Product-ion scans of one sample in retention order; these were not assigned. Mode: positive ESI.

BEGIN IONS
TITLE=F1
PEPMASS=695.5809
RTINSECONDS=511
59.063 48
580.536 999
632.617 146
650.625 55
654.317 92
695.574 592
END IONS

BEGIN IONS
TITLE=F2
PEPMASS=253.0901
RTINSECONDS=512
59.063 401
116.968 650
134.979 47
195.036 999
253.089 99
END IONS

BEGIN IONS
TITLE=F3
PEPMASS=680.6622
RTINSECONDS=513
59.063 162
383.314 62
407.314 67
547.469 24
551.322 23
575.501 75
604.597 41
607.388 32
663.450 99
680.662 999
END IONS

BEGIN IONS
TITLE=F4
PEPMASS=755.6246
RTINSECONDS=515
59.064 125
195.029 27
468.368 73
614.553 48
670.586 137
670.615 112
738.521 26
755.626 999
END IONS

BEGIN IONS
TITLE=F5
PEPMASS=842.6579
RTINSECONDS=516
116.969 66
184.073 369
195.035 999
630.612 54
784.587 194
END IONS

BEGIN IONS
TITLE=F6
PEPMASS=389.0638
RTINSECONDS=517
116.968 268
195.036 999
371.053 210
389.064 69
END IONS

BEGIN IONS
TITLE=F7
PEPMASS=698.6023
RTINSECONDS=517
295.227 57
369.350 999
663.573 123
698.600 604
END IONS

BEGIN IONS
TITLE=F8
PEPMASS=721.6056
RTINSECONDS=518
59.063 183
184.073 16
236.233 19
580.533 125
604.579 19
604.603 65
622.617 43
630.622 17
648.620 12
721.603 999
END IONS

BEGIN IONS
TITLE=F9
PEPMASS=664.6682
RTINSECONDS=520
59.064 114
278.284 31
279.287 34
606.614 27
629.532 22
629.555 23
646.639 182
647.546 25
647.654 32
664.669 999
END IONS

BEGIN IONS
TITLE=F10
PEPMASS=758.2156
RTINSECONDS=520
184.074 245
221.085 30
281.051 130
299.060 25
341.018 73
355.071 53
415.036 52
429.091 79
503.105 111
758.219 999
END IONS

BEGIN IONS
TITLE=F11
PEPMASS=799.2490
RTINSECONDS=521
59.063 44
184.075 124
217.018 528
393.034 44
411.045 999
587.060 72
605.070 268
799.245 744
END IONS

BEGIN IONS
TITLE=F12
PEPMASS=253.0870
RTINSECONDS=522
59.063 406
116.969 666
134.978 43
195.036 999
253.089 112
END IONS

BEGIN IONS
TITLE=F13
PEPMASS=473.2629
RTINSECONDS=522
59.065 221
116.968 104
134.979 29
195.036 359
200.056 24
237.079 244
279.094 248
413.308 17
473.265 999
END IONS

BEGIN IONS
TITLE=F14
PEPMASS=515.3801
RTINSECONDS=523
59.065 135
83.087 23
195.030 35
237.100 78
454.972 122
454.989 81
455.011 54
515.376 999
END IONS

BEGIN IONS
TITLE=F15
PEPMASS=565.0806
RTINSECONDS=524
195.036 190
310.994 50
329.006 113
353.041 42
371.053 999
565.084 83
END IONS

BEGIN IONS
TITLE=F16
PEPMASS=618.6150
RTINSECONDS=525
250.252 61
252.266 43
264.267 480
282.278 63
588.608 28
600.603 112
618.614 999
END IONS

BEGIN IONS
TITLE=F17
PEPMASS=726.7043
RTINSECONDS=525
59.063 166
369.348 112
425.330 84
523.481 80
551.499 68
667.476 75
668.632 164
668.655 68
668.665 75
726.704 999
END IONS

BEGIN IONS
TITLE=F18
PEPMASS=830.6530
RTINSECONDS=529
116.968 43
184.073 999
185.076 126
195.035 733
812.708 45
END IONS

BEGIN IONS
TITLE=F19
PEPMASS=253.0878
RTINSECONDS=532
59.063 434
116.968 630
134.979 54
195.036 999
253.088 120
END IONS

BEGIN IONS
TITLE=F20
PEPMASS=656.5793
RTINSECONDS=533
369.299 53
383.314 881
411.347 80
439.372 85
523.464 44
551.498 448
656.577 999
END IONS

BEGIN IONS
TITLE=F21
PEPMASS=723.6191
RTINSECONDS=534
59.063 143
370.369 10
454.225 8
580.364 14
663.439 7
706.499 130
706.549 13
721.301 7
723.620 999
END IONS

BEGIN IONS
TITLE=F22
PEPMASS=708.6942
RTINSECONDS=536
59.063 161
409.330 27
411.347 64
435.347 76
437.360 25
547.474 21
575.501 102
632.630 51
650.643 15
708.693 999
END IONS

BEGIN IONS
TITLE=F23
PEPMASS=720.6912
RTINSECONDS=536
184.075 119
369.352 264
423.342 159
425.366 196
447.348 134
463.383 182
561.482 230
579.530 999
685.632 111
720.687 781
END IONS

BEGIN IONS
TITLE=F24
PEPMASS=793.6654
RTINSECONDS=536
59.063 46
144.103 64
184.073 47
432.348 31
673.624 64
687.560 149
733.569 40
733.671 81
752.593 41
793.671 999
END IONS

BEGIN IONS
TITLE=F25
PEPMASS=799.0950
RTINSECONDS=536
217.017 580
393.036 49
411.046 999
605.070 253
799.103 201
END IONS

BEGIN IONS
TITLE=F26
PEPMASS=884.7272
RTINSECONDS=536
563.469 53
573.483 45
587.467 261
589.487 193
591.487 44
597.487 123
599.501 114
613.484 38
867.702 75
884.727 999
END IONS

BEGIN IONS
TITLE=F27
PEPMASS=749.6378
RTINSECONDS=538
59.063 105
264.267 119
433.354 24
614.622 50
632.630 542
650.642 157
749.632 999
END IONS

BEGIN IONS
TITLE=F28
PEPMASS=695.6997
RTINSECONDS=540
264.268 278
580.534 205
614.621 91
632.630 999
650.641 334
695.690 73
END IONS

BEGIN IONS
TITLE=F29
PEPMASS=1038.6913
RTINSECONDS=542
195.036 690
371.054 779
389.062 999
844.672 165
844.724 126
985.764 68
1021.798 42
1021.837 124
1038.707 268
END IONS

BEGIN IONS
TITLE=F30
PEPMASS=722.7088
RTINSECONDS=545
59.063 113
425.361 30
449.363 18
451.375 22
547.473 16
575.499 28
646.648 40
704.688 25
705.493 28
722.710 999
END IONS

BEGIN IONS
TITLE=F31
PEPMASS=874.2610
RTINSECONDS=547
184.074 163
195.038 88
587.470 94
589.496 81
601.512 88
815.604 71
815.693 99
816.708 83
839.689 72
874.266 999
END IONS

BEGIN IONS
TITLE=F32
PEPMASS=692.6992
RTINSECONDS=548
59.064 90
348.179 54
403.241 26
404.233 45
577.509 35
657.576 48
674.668 42
686.614 34
686.644 68
692.694 999
END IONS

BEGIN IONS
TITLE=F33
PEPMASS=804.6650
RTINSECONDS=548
184.073 71
495.436 42
573.485 104
575.501 515
577.516 79
601.513 50
621.480 42
745.468 36
787.636 64
804.672 999
END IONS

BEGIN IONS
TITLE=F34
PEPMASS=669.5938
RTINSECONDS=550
59.064 120
195.033 88
279.086 26
634.589 20
669.589 999
END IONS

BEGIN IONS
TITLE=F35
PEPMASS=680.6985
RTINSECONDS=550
295.227 123
369.350 370
495.260 191
551.326 210
607.390 292
645.572 100
662.663 72
663.449 999
663.575 81
680.696 679
END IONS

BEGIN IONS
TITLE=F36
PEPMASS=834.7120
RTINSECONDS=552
184.071 74
535.435 135
549.488 114
561.450 230
575.495 60
577.511 194
589.486 63
775.518 54
817.687 144
834.711 999
END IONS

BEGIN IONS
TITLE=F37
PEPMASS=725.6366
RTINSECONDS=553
59.064 124
195.037 23
551.497 33
666.468 29
666.502 10
723.274 10
725.633 999
END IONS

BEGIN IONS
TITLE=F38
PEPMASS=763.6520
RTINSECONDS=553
59.063 75
184.073 261
185.074 39
489.373 34
578.509 46
604.559 29
646.649 88
681.648 81
761.157 128
763.651 999
END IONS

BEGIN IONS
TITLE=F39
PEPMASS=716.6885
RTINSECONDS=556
59.063 302
716.687 999
END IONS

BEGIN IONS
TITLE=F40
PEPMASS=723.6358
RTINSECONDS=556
59.062 91
369.346 43
425.344 70
449.368 30
450.370 39
564.502 152
576.504 51
660.668 29
706.489 86
723.633 999
END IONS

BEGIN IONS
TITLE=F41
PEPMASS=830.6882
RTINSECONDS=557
184.072 117
195.037 40
547.479 35
573.500 55
599.503 293
601.515 264
601.542 57
627.548 36
813.663 51
830.692 999
END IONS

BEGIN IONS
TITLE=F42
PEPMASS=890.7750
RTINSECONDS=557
573.488 140
575.501 177
590.484 78
591.488 107
593.502 79
599.501 128
601.518 188
603.528 105
855.735 639
890.770 999
END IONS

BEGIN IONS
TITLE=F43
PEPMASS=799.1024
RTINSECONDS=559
217.017 553
411.044 999
605.072 296
799.098 161
END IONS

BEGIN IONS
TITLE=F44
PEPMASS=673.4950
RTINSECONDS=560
358.337 216
479.312 80
638.612 999
673.491 61
END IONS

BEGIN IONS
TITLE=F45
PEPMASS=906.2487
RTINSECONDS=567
59.063 161
221.082 49
281.052 60
341.019 52
355.069 138
429.087 178
577.504 60
602.520 45
889.684 54
906.254 999
END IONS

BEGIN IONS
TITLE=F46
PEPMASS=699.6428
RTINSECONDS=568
59.063 182
341.309 89
370.360 106
426.364 413
552.515 175
579.530 999
601.513 887
601.542 285
617.525 96
682.608 177
END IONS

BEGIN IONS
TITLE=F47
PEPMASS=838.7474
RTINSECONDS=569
517.422 123
519.440 98
523.470 60
541.424 82
543.440 58
551.499 338
565.479 999
593.510 71
599.498 135
821.663 170
END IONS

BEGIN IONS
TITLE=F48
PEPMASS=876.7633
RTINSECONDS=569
563.498 105
577.481 224
579.493 91
589.478 54
589.512 101
591.496 103
603.497 196
617.512 69
859.724 86
876.757 999
END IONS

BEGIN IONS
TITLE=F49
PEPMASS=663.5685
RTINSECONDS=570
277.215 124
295.226 303
369.351 999
495.263 49
551.326 66
607.381 52
663.562 930
END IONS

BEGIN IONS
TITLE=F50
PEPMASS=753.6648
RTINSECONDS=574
59.063 113
59.954 6
369.355 19
482.411 16
550.494 6
551.480 9
551.501 6
552.502 6
736.699 7
753.665 999
END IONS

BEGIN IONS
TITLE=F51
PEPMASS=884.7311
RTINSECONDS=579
571.466 27
573.483 244
575.500 373
597.476 27
599.503 67
601.513 54
625.516 35
849.693 42
867.694 158
884.729 999
END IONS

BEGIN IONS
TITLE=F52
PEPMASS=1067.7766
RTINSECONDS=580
116.968 32
184.071 22
195.036 535
795.621 28
873.681 94
873.753 30
1067.772 999
END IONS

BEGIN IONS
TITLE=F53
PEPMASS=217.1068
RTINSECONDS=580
83.050 114
98.977 153
111.043 190
115.966 106
155.070 414
157.975 88
158.010 119
173.079 440
175.986 252
217.109 999
END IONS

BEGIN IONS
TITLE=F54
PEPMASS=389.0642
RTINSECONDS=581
116.968 278
195.036 999
371.054 193
389.066 65
END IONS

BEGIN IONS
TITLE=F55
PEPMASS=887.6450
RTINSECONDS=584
574.485 57
575.502 198
576.500 397
599.499 84
600.501 156
601.516 148
602.518 305
604.538 32
870.722 144
887.647 999
END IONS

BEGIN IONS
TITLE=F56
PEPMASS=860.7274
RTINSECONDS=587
313.273 40
549.486 534
551.501 286
573.483 50
575.498 137
577.517 245
587.469 42
603.534 36
843.702 167
860.729 999
END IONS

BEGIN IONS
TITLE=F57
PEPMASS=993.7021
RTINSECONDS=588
116.968 79
195.036 999
993.705 797
END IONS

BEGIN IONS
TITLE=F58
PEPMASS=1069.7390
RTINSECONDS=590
116.968 44
195.035 999
842.726 50
874.705 60
875.692 256
1069.744 972
END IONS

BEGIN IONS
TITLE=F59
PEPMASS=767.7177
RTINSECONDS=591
467.406 356
468.411 543
493.422 563
494.427 999
496.442 392
521.454 328
522.457 690
549.486 258
550.488 693
578.519 565
END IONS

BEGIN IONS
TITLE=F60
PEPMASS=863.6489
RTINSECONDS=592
549.484 13
550.484 22
575.498 80
576.500 237
578.520 20
590.487 14
603.526 39
604.532 86
846.724 27
863.644 999
END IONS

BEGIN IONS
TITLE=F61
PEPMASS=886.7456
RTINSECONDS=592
313.272 28
575.501 599
577.514 387
599.503 74
601.516 38
603.532 37
613.476 44
851.708 35
869.712 222
886.742 999
END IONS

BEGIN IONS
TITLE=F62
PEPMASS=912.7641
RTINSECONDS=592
599.500 53
601.517 787
603.531 268
613.480 47
625.516 83
895.730 204
912.759 999
END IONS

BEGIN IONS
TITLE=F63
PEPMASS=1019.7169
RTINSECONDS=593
116.968 59
195.036 999
1019.713 951
END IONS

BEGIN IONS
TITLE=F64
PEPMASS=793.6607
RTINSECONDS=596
494.426 295
495.439 567
496.442 881
519.439 509
520.442 999
522.457 356
548.474 669
575.501 301
576.505 869
578.520 297
END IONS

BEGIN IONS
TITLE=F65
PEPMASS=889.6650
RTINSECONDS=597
575.495 42
576.504 104
577.507 16
578.518 31
601.514 63
602.517 183
603.529 44
604.533 95
872.724 41
889.662 999
END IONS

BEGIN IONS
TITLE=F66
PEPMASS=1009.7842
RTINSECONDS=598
815.671 77
815.706 165
823.673 186
849.686 64
924.699 97
927.718 163
949.669 332
949.698 127
949.735 78
1009.792 999
END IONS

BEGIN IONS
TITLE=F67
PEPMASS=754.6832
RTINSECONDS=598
453.392 41
467.408 61
481.423 456
495.438 300
509.454 332
523.468 91
537.486 228
551.502 88
565.511 68
754.689 999
END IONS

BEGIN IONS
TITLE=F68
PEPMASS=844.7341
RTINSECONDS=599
545.454 357
547.468 999
549.486 385
571.469 284
573.483 676
599.498 826
601.514 190
809.697 103
827.706 639
844.730 686
END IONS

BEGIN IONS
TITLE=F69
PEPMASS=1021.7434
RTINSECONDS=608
116.968 52
195.036 999
826.686 56
827.691 234
961.723 44
1021.731 972
END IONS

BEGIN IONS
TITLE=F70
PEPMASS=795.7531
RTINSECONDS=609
495.439 324
496.443 536
521.455 540
522.458 999
523.470 217
524.474 445
549.486 308
550.489 712
577.517 155
578.520 441
END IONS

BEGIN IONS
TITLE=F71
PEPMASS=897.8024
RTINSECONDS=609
575.501 328
576.504 550
597.485 326
598.489 663
599.500 522
600.503 967
601.516 379
602.519 756
624.504 289
880.741 999
END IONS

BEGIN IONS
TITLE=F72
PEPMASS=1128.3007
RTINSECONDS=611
221.081 24
281.054 24
295.104 25
341.018 42
355.068 123
369.115 17
429.089 106
503.111 62
577.121 27
1128.306 999
END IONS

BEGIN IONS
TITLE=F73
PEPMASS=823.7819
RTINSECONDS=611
523.464 484
524.470 722
525.476 836
526.478 533
548.473 520
549.476 999
550.481 923
576.504 355
577.508 730
578.511 772
END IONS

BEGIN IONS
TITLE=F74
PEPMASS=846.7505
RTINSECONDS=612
263.237 117
547.466 633
549.482 975
573.482 999
575.497 832
601.513 663
811.712 84
829.721 408
844.033 72
846.745 517
END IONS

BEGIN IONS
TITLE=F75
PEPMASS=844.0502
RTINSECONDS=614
523.466 770
523.486 201
537.502 543
545.456 205
547.482 650
549.479 754
571.462 999
576.489 281
577.516 703
603.514 287
END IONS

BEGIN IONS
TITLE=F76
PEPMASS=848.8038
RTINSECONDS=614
548.472 335
549.481 591
550.488 824
551.492 884
574.489 795
575.493 999
576.504 588
577.507 693
603.524 382
831.730 293
END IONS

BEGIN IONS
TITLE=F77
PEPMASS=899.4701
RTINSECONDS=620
576.504 297
599.500 759
600.503 922
601.516 870
602.518 999
603.532 300
604.535 449
625.516 236
626.519 407
882.756 896
END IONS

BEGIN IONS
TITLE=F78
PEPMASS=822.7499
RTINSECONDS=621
239.237 45
521.454 61
523.467 816
549.483 999
551.500 500
577.514 727
805.724 66
820.108 44
822.747 379
END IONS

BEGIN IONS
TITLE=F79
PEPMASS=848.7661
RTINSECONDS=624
263.237 65
313.274 65
549.483 820
551.499 677
575.498 999
577.072 82
577.513 604
603.531 390
831.739 150
848.763 435
END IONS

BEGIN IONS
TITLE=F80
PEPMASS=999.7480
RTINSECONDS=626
116.968 50
195.035 999
575.508 82
601.510 44
603.529 49
849.774 64
922.695 49
939.737 246
982.690 245
999.749 970
END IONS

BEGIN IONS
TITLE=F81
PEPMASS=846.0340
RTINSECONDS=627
369.354 783
546.543 500
546.569 999
548.480 407
549.499 470
550.497 470
551.491 408
574.499 496
601.520 393
828.828 750
END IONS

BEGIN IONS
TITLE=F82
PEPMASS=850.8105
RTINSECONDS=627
549.486 97
550.490 279
551.496 413
552.506 439
553.509 438
575.502 242
576.505 860
577.509 999
578.521 183
579.524 208
END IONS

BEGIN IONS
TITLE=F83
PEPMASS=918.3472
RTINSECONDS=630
612.883 224
613.887 999
614.895 219
918.344 740
END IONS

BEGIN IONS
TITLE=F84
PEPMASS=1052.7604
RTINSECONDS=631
116.968 47
195.036 999
196.040 110
END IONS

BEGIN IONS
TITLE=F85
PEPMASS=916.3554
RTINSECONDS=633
610.871 82
611.876 999
612.882 843
613.889 332
END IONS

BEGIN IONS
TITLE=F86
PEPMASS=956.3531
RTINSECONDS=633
59.064 42
100.115 69
603.539 57
611.878 101
612.885 130
613.874 47
654.567 58
938.802 74
938.901 52
956.354 999
END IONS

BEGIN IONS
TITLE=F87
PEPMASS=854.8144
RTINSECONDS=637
551.498 255
552.502 185
553.505 421
554.509 551
555.508 296
577.513 253
578.520 277
579.519 846
580.525 999
581.525 717
END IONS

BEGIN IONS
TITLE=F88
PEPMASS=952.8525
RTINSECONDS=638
577.516 408
603.531 671
605.544 368
625.519 142
631.562 275
651.531 550
653.546 943
655.563 274
679.563 341
935.800 999
END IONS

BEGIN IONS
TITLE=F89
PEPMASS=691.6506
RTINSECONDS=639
369.350 805
370.354 999
END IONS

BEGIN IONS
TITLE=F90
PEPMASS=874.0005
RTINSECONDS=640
574.584 825
575.497 829
576.502 999
577.507 348
578.512 359
599.501 475
600.508 738
601.512 385
856.729 320
856.826 293
END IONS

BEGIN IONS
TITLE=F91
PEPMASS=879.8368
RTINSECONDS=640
577.511 231
578.518 618
579.522 999
580.526 783
581.536 106
582.540 72
603.528 67
604.534 325
605.538 677
606.541 587
END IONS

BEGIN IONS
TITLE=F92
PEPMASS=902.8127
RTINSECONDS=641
265.252 44
575.500 110
577.516 152
601.514 559
603.528 999
605.544 515
629.546 262
885.784 224
899.905 43
902.807 622
END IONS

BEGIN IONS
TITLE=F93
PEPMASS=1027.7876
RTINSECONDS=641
116.968 53
195.035 895
575.490 40
577.516 77
601.513 230
603.528 356
605.543 287
629.549 119
1027.778 999
END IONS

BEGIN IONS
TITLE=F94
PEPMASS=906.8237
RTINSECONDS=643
576.502 20
603.520 37
604.527 77
605.534 124
606.541 140
607.546 119
608.560 53
609.560 37
633.571 19
906.823 999
END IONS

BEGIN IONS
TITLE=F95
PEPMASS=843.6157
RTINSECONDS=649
195.035 999
785.578 44
843.611 252
END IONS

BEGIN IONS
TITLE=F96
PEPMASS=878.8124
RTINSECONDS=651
551.499 81
577.513 868
579.528 859
605.543 999
861.783 56
875.986 51
878.807 564
END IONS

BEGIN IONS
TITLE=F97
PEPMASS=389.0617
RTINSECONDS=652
116.968 260
195.036 999
371.055 190
389.065 63
END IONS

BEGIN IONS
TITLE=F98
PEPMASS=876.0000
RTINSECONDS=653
369.353 70
575.503 401
576.503 790
577.516 502
578.520 728
601.515 362
602.518 999
602.624 110
603.535 91
858.749 187
END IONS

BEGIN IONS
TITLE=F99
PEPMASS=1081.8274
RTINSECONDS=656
195.036 824
370.357 47
867.811 44
887.715 44
887.748 78
1081.824 999
END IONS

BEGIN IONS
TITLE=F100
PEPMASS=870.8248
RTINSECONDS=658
579.530 20
580.533 122
581.535 344
582.540 452
583.542 260
870.822 999
END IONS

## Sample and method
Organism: Homo sapiens
Method: positive mode
Time: 3 months
Treatment: aromatase inhibitor therapy
Material: serum
Clinical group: no significant arthralgia, stayed on therapy
Project: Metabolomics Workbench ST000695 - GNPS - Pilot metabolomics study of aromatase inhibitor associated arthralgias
